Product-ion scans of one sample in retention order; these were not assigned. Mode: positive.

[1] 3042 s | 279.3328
very strong [50-100%]: m/z 149.1428	205.1232	219.1431
medium [5-20%]: m/z 167.1001	181.2106	201.1584	223.1332
weak [0-5%]: m/z 190.1171

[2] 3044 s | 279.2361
very strong [50-100%]: m/z 149.1234	205.1414	219.1373
strong [20-50%]: m/z 201.1425
medium [5-20%]: m/z 173.1482	223.1627	247.1023
weak [0-5%]: m/z 167.0927

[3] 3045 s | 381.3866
very strong [50-100%]: m/z 197.1835	215.1620	243.1529	261.1706
strong [20-50%]: m/z 163.1796	181.1430	187.1878	199.2224	201.0829	225.1743	233.1612	275.1932	279.2329	293.2271
medium [5-20%]: m/z 131.1533	135.1797	149.1556	165.1507	169.2203	171.2202	179.1421	183.2014	184.1888	189.1224	203.2390	205.1171	217.1882	229.1243	247.2146	257.0750	331.2634	345.3671	349.2208	363.3401
weak [0-5%]: m/z 156.1483	161.1498

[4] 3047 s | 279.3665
very strong [50-100%]: m/z 149.0832	219.1346
strong [20-50%]: m/z 205.0845
medium [5-20%]: m/z 201.1593	204.8270
weak [0-5%]: m/z 167.1166	215.2148	247.1484	256.9295

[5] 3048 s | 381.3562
very strong [50-100%]: m/z 215.1766	243.1668	261.1847
strong [20-50%]: m/z 181.1916	197.1403	199.2104	225.1791	275.2393
medium [5-20%]: m/z 119.1462	133.1627	155.1053	157.1377	159.1846	161.1353	163.2109	173.1378	179.1677	183.1519	187.1127	189.0314	191.1133	193.1481	201.2347	207.2018	219.1717	221.1957	229.2398	233.1101	257.1702	279.2117	293.2255	349.2598	363.2318
weak [0-5%]: m/z 147.1329	149.1707	217.1143

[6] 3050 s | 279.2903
very strong [50-100%]: m/z 149.1199	219.1133
strong [20-50%]: m/z 201.0937	205.1275
medium [5-20%]: m/z 204.8346	254.9294	261.1714
weak [0-5%]: m/z 222.1795	223.2110	260.3046	276.9922

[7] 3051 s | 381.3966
very strong [50-100%]: m/z 197.1179	243.1732	261.1520
strong [20-50%]: m/z 163.1080	181.1660	215.1553	225.1479	275.2299	293.1890
medium [5-20%]: m/z 133.1174	151.1478	157.0585	169.1615	173.0940	179.1371	187.1769	191.1765	199.1986	201.1950	205.2087	221.1417	233.1543	247.2167	265.2108	279.2337	334.9608	353.8358	363.3061
weak [0-5%]: m/z 145.1774	175.1169	193.1861	198.1485	207.1266	229.2037	257.1524	321.8699

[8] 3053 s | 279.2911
very strong [50-100%]: m/z 149.1206	219.1172
strong [20-50%]: m/z 201.1130	205.1094
medium [5-20%]: m/z 223.1438	261.1447
weak [0-5%]: m/z 147.1483	204.0227

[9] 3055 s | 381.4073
very strong [50-100%]: m/z 215.1947	243.1977	261.1664	275.2204
strong [20-50%]: m/z 197.1951	199.1411	225.1715	247.2197
medium [5-20%]: m/z 129.1434	163.0272	165.1407	173.1644	179.2034	181.1668	187.2182	189.1403	201.1775	205.2419	217.2113	219.2056	233.1176	265.2733	279.1482	293.2643	363.2039
weak [0-5%]: m/z 145.1554	155.1739	183.0854	184.1170	185.2105	211.1792

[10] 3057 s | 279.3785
very strong [50-100%]: m/z 149.1288	205.1027	219.1424
medium [5-20%]: m/z 201.0050	243.2309
weak [0-5%]: m/z 223.2398	255.9607	276.9652

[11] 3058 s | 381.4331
very strong [50-100%]: m/z 215.2078	243.1747	261.1971
strong [20-50%]: m/z 181.2113	199.1708	201.1923	225.1659
medium [5-20%]: m/z 159.1382	163.1604	169.1398	171.1790	177.1653	179.1663	183.1931	187.2001	197.1639	207.2015	221.1415	233.2678	247.2344	274.8359	275.1524	363.2182
weak [0-5%]: m/z 161.1507	167.1798	173.1782	203.1295	205.1257	292.9771	293.1859	321.8804	358.8984

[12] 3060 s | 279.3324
very strong [50-100%]: m/z 219.1320
strong [20-50%]: m/z 149.0949	205.0882
medium [5-20%]: m/z 191.2103	201.0671	261.0485	261.3243
weak [0-5%]: m/z 171.1793	223.2073	238.9608

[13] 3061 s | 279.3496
very strong [50-100%]: m/z 149.1297	219.1501
strong [20-50%]: m/z 205.0939
medium [5-20%]: m/z 201.1327
weak [0-5%]: m/z 223.1794	261.2357

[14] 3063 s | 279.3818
very strong [50-100%]: m/z 149.1037	219.1132
strong [20-50%]: m/z 201.1238	205.1286
medium [5-20%]: m/z 243.2104
weak [0-5%]: m/z 261.2026

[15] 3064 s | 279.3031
very strong [50-100%]: m/z 149.1170	205.0983	219.1577
strong [20-50%]: m/z 201.1613
medium [5-20%]: m/z 191.1484	215.1795	243.1799
weak [0-5%]: m/z 150.1797

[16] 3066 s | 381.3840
very strong [50-100%]: m/z 215.1782	243.1848	261.2093
strong [20-50%]: m/z 135.1322	163.1861	181.1895	187.1849	197.1312	225.1118
medium [5-20%]: m/z 157.1924	161.1690	165.1236	169.0365	171.2045	173.1653	179.1828	199.1965	201.2092	205.1530	233.2295	247.1776	257.2541	275.1686	293.1794
weak [0-5%]: m/z 145.0185	147.1938	149.1810	153.1593	191.0330	193.1716	219.2604	279.0491	331.2107	358.9919

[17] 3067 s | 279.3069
very strong [50-100%]: m/z 149.1652	219.1077
strong [20-50%]: m/z 205.1005
medium [5-20%]: m/z 167.1170	201.1674
weak [0-5%]: m/z 187.2105	223.1472

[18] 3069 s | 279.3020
very strong [50-100%]: m/z 149.1140	219.1313
strong [20-50%]: m/z 205.1618
medium [5-20%]: m/z 201.0355
weak [0-5%]: m/z 145.1482	261.0543

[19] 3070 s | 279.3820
very strong [50-100%]: m/z 149.1046	205.1128	219.1382
medium [5-20%]: m/z 201.1675	223.1780	261.1700
weak [0-5%]: m/z 191.2276

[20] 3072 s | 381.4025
very strong [50-100%]: m/z 215.1988	225.1554	243.1961	261.1844
strong [20-50%]: m/z 181.1612	197.2110
medium [5-20%]: m/z 157.1865	163.1906	173.2054	179.1820	187.1649	199.1930	201.1623	217.1561	229.1661	233.1780	247.1825	275.1788	279.1617	293.1544	363.2681
weak [0-5%]: m/z 183.2005	184.1846	189.1134	257.1199

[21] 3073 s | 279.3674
very strong [50-100%]: m/z 149.1127	205.1050	219.1392
medium [5-20%]: m/z 201.0084	215.2055	217.1171	222.9918
weak [0-5%]: m/z 131.1171	261.2750

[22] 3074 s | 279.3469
very strong [50-100%]: m/z 149.0926	219.1190
strong [20-50%]: m/z 205.1622
medium [5-20%]: m/z 191.1928	201.1418	204.9367	247.2419	261.1480
weak [0-5%]: m/z 173.0230	243.0550

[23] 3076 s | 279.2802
very strong [50-100%]: m/z 149.1336	219.1071
strong [20-50%]: m/z 205.1261
medium [5-20%]: m/z 201.1559
weak [0-5%]: m/z 250.2421

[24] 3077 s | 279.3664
very strong [50-100%]: m/z 149.0999	205.1444	219.1053
medium [5-20%]: m/z 201.1582	261.2712
weak [0-5%]: m/z 150.0858	159.1357	200.8359	217.2422	223.0924	251.0547

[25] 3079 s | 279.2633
very strong [50-100%]: m/z 149.1020	205.1307	219.1388
strong [20-50%]: m/z 201.1304
medium [5-20%]: m/z 191.1332	261.1694
weak [0-5%]: m/z 151.0546	223.1857	225.1792

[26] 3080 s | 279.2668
very strong [50-100%]: m/z 149.1154	219.1364
strong [20-50%]: m/z 205.1370
medium [5-20%]: m/z 201.1662	223.1263	237.9641	261.0612
weak [0-5%]: m/z 177.1480

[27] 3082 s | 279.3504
very strong [50-100%]: m/z 149.1088	219.1331
strong [20-50%]: m/z 205.1505
medium [5-20%]: m/z 191.1485	201.1561
weak [0-5%]: m/z 215.1970

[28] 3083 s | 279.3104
very strong [50-100%]: m/z 149.1115	219.1045
strong [20-50%]: m/z 201.1561	205.1752
weak [0-5%]: m/z 173.1552	191.1171

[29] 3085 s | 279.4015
very strong [50-100%]: m/z 149.1309	219.1252
strong [20-50%]: m/z 205.0439
medium [5-20%]: m/z 201.1033
weak [0-5%]: m/z 205.1708	231.0858	243.0547	261.2419

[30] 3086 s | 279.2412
very strong [50-100%]: m/z 149.1152	219.1599
strong [20-50%]: m/z 205.0834
medium [5-20%]: m/z 201.1132
weak [0-5%]: m/z 260.1172

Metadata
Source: Tithonia diversifolia
Method: positive mode, ion trap
Extract: methanol:water 7:3
Material: leaves
Title: C.lacinia e T. diversifolia
